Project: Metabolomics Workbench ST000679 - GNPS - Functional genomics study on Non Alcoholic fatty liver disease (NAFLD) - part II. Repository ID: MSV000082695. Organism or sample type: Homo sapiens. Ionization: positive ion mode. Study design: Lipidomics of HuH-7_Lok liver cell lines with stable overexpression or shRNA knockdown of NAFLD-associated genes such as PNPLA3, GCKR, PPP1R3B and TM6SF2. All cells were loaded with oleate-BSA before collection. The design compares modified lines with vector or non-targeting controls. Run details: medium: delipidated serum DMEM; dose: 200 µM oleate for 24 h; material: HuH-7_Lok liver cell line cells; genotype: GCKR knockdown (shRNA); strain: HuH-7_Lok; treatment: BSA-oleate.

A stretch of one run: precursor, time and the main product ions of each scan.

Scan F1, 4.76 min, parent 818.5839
m/e:
818.5844, 800.5606, 184.0718, 641.5148, 659.5283, 677.5349, 784.5913, 782.5552, 341.3055, 772.5137, 782.5087, 815.9866, 784.5516, 479.3870, 467.3335, 702.4579, 621.3224, 198.1271, 259.2119, 319.2287, 801.5109, 198.1576
RelativeIntensity:
100, 12, 10, 4, 4, 3, 3, 2, 2, 1, 1, 1, 1, 1, 1, 1, 1, 1, 1, 1, 1, 1

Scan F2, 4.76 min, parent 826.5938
m/e:
826.5966, 808.5801, 184.0733, 685.5478, 643.5197
RelativeIntensity:
100, 23, 12, 1, 1

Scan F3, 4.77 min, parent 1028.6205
m/e:
621.3112, 638.3384, 1028.6147, 565.2494, 509.1845
RelativeIntensity:
100, 46, 23, 7, 4

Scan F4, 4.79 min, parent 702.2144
m/e:
702.2115, 371.1010, 355.0701, 184.0725, 429.0895, 445.1190, 644.2937, 341.0175, 667.1753, 281.0502, 643.2941, 223.0620, 266.9990, 297.0828, 207.0304, 315.0922, 685.1907, 519.1486, 463.1281, 503.1050, 651.1552
RelativeIntensity:
100, 41, 37, 36, 31, 30, 18, 17, 12, 11, 10, 9, 8, 6, 3, 3, 2, 2, 2, 1, 1

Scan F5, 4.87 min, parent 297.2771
m/e:
149.0226, 150.0258, 280.1621, 206.0889, 297.2801, 205.0849, 265.2536, 247.2437, 121.0272
RelativeIntensity:
100, 92, 40, 25, 14, 12, 6, 5, 4

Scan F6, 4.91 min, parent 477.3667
m/e:
477.3703, 59.0620, 436.3087, 417.1494, 460.2675, 460.2875, 372.9252, 149.0175, 417.1714
RelativeIntensity:
100, 25, 3, 2, 1, 1, 1, 1, 1

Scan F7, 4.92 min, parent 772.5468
m/e:
772.5469, 754.5398, 184.0719, 589.4760, 713.4689, 496.3463
RelativeIntensity:
100, 26, 13, 2, 2, 1

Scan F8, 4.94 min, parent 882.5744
m/e:
882.5711, 184.0729, 824.5765, 823.5110, 724.4462, 806.5739, 699.5178, 222.0886, 822.5024, 564.3275, 536.3300, 665.4266, 522.2819, 696.4377, 824.5175, 879.7248, 341.1184, 864.5663, 797.5446, 494.2521, 710.4330, 723.4840, 425.2133, 696.3922, 864.6113, 600.5303, 822.5605, 740.4243, 453.2534, 822.4645, 800.5855
RelativeIntensity:
100, 11, 7, 2, 2, 2, 2, 1, 1, 1, 1, 1, 1, 1, 1, 1, 1, 1, 1, 1, 1, 1, 1, 1, 1, 1, 1, 1, 1, 1, 1

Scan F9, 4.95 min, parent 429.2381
m/e:
429.2392, 411.3596, 383.3221, 295.1945, 59.0604, 165.0872, 412.3386, 169.1258, 309.1787, 88.1143
RelativeIntensity:
100, 13, 10, 4, 3, 3, 2, 2, 1, 1

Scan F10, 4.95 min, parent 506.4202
m/e:
506.4171, 88.1129, 489.3112, 489.3436, 471.2234, 446.3810, 375.2086
RelativeIntensity:
100, 52, 24, 11, 6, 6, 6

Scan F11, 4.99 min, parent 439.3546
m/e:
439.3521, 398.2875, 422.3202, 421.2767, 421.4056, 421.4375, 338.1924, 59.0636, 398.2959, 352.2280, 88.1169, 184.0729
RelativeIntensity:
100, 5, 4, 4, 3, 3, 3, 2, 2, 2, 1, 1

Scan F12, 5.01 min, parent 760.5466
m/e:
760.5575, 742.5372, 702.5078, 184.0725, 601.5172, 619.5227
RelativeIntensity:
100, 57, 41, 24, 17, 3

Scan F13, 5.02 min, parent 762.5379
m/e:
339.2885, 309.2426, 745.5068, 184.0731, 744.5343, 573.4875, 603.5126, 704.5132, 744.5651, 675.5576, 709.4903, 703.5037, 675.5355, 744.4988, 621.5413, 577.5223, 621.4708, 727.5035, 703.4240, 697.5256, 219.1704, 337.2721, 727.4725, 185.0751, 395.3073, 682.5493, 704.5338, 496.3428
RelativeIntensity:
100, 64, 62, 47, 42, 35, 35, 22, 22, 14, 10, 10, 9, 8, 7, 6, 6, 6, 5, 5, 4, 4, 4, 4, 4, 4, 4, 3

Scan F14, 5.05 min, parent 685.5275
m/e:
685.5273, 644.3010, 626.4639, 644.2704, 544.4500, 544.4387, 429.0751, 502.4525, 314.2743, 428.9787, 650.5198, 479.4478, 626.4141, 626.4368, 184.0643, 184.0731, 149.0209
RelativeIntensity:
100, 22, 19, 13, 11, 10, 9, 5, 5, 5, 5, 4, 3, 3, 2, 2, 1

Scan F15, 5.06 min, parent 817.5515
m/e:
817.5483, 688.3940, 744.4565, 219.1728, 632.3309, 800.5197, 526.2873, 470.2251, 364.1869, 163.1109, 576.2665, 799.5652, 184.0716, 346.1730
RelativeIntensity:
100, 49, 25, 20, 16, 12, 11, 9, 6, 5, 5, 3, 3, 2

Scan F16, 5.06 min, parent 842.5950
m/e:
842.5930, 824.5783, 184.0720, 808.5840, 806.5568, 784.5267, 782.5111, 784.5648, 712.4633, 783.4926, 697.5184, 522.3587, 808.6168, 620.3969
RelativeIntensity:
100, 14, 13, 5, 1, 1, 1, 1, 1, 1, 1, 1, 1, 1

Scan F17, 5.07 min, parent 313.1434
m/e:
149.0219, 91.0546, 313.1412, 205.0847, 296.2237, 181.0831, 170.0811, 212.0586, 205.1029, 121.0274
RelativeIntensity:
100, 57, 41, 25, 8, 7, 6, 5, 4, 3

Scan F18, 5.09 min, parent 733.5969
m/e:
675.5434, 184.0722, 733.5931
RelativeIntensity:
100, 27, 26

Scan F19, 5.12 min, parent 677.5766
m/e:
184.0728, 185.0758, 186.0777, 659.5406
RelativeIntensity:
100, 35, 17, 4

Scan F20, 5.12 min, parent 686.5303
m/e:
391.2863, 675.5426, 686.5217, 149.0230, 184.0725, 279.1578, 638.4573, 514.4570, 545.4560, 167.0353, 408.3074, 261.1505, 474.4630, 676.5578, 113.1328, 205.0825
RelativeIntensity:
100, 79, 55, 32, 31, 31, 25, 18, 14, 9, 5, 5, 5, 4, 4, 3

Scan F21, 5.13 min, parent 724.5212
m/e:
541.4228, 665.4152, 519.4406, 184.0732, 146.9813
RelativeIntensity:
100, 96, 20, 11, 8

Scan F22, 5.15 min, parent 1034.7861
m/e:
644.3007, 643.3022, 697.5391, 644.2850, 697.4960, 414.2792, 1034.8005, 413.2533, 700.4816, 700.4915, 638.4586, 700.5125, 678.4839, 413.2639, 750.5726, 701.5010, 700.4663, 104.1100, 850.5673, 702.4639, 697.4639
RelativeIntensity:
100, 69, 55, 40, 40, 37, 31, 31, 30, 26, 23, 18, 18, 15, 12, 12, 12, 11, 7, 6, 6

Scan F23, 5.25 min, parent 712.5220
m/e:
712.5327, 701.5531, 523.4727, 184.0712, 664.4632, 653.4140, 701.5810, 529.4282, 664.4988, 571.4469, 540.4613, 659.5358, 540.4922, 704.5355, 677.5306, 571.4764, 518.4781, 529.4770, 706.5368, 341.3095, 700.4853, 695.4859
RelativeIntensity:
100, 37, 27, 25, 13, 11, 8, 7, 7, 5, 5, 5, 4, 4, 4, 3, 2, 2, 2, 1, 1, 1

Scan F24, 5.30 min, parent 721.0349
m/e:
721.0281, 184.0721, 691.4843, 519.5057, 500.4651, 518.4944, 185.0742, 702.5812, 185.0685, 519.4751, 518.5080, 313.2884
RelativeIntensity:
100, 33, 8, 7, 7, 5, 5, 4, 2, 2, 2, 1

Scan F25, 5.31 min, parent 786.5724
m/e:
728.5228, 786.5676, 184.0722, 645.5435, 768.5540, 627.5375
RelativeIntensity:
100, 97, 19, 17, 8, 6

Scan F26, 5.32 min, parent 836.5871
m/e:
778.5369, 836.5833, 184.0725, 576.5040
RelativeIntensity:
100, 39, 11, 5

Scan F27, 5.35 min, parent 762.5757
m/e:
704.5229, 762.5731, 184.0723
RelativeIntensity:
100, 28, 15

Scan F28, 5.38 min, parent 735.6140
m/e:
677.5574, 184.0723, 550.4916, 340.2905, 717.5585
RelativeIntensity:
100, 32, 20, 4, 3

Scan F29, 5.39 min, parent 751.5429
m/e:
692.4337, 568.4421, 693.5248, 184.0734, 567.4420, 546.4606, 691.4338, 146.9809, 185.0759
RelativeIntensity:
100, 100, 73, 26, 16, 13, 9, 7, 4

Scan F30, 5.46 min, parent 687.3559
m/e:
546.4600, 545.4617
RelativeIntensity:
100, 11

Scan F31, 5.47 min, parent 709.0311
m/e:
709.0330, 184.0725, 705.5338, 506.4981, 704.5280, 706.5168, 186.0769, 679.4981, 706.7814, 707.5095, 668.4238, 456.2884, 521.4443, 506.4721, 489.4895, 690.5735, 185.0745, 488.4812, 488.5029, 124.9947, 679.5336, 653.4731, 69.0747, 280.2702, 529.4988, 528.4893
RelativeIntensity:
100, 16, 13, 9, 7, 6, 5, 4, 4, 4, 4, 3, 3, 3, 3, 3, 2, 2, 2, 2, 2, 1, 1, 1, 1, 1

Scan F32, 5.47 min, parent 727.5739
m/e:
727.5659, 184.0727, 668.4343, 544.4424, 522.4581, 543.4399, 146.9801, 667.4448
RelativeIntensity:
100, 25, 11, 6, 1, 1, 1, 1

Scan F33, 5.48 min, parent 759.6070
m/e:
701.5612, 184.0743, 574.4966, 618.4523, 700.4699, 701.6043, 618.5139, 185.0722, 711.5266, 741.5384, 186.0831, 618.4854, 618.5500, 752.5284, 730.5690
RelativeIntensity:
100, 45, 14, 13, 11, 11, 8, 5, 5, 5, 4, 4, 4, 3, 3

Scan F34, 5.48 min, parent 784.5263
m/e:
784.5275, 599.5042, 766.5461, 643.5302, 625.5232, 313.2746, 184.0723
RelativeIntensity:
100, 80, 14, 8, 8, 5, 3

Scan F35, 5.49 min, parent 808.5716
m/e:
808.5688, 623.5025, 184.0733, 678.4702, 649.4673, 790.5338, 550.3541, 537.3484, 694.4666, 649.5088, 726.5049, 185.0757, 578.3723, 606.4170, 726.5347, 621.4202, 222.0938, 341.1198, 667.5235, 262.0448, 790.5972, 706.4938, 186.0766
RelativeIntensity:
100, 12, 11, 5, 3, 2, 2, 1, 1, 1, 1, 1, 1, 1, 1, 1, 1, 1, 1, 1, 1, 1, 1

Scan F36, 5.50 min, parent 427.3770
m/e:
427.3817, 185.1143, 315.2600, 139.1099, 297.2405, 121.0994, 410.4000, 291.1564, 129.0517, 69.0702, 115.0594
RelativeIntensity:
100, 79, 38, 32, 13, 9, 5, 4, 4, 4, 4

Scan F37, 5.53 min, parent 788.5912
m/e:
730.5398, 788.5909, 184.0731
RelativeIntensity:
100, 24, 15

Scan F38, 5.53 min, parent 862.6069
m/e:
804.5558, 862.6053, 184.0724
RelativeIntensity:
100, 25, 11

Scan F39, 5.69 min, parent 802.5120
m/e:
219.1741, 220.1776, 785.5299, 743.4604, 619.4686, 729.4623
RelativeIntensity:
100, 54, 32, 7, 6, 5

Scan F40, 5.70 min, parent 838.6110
m/e:
780.5543, 838.6039, 184.0731
RelativeIntensity:
100, 21, 12
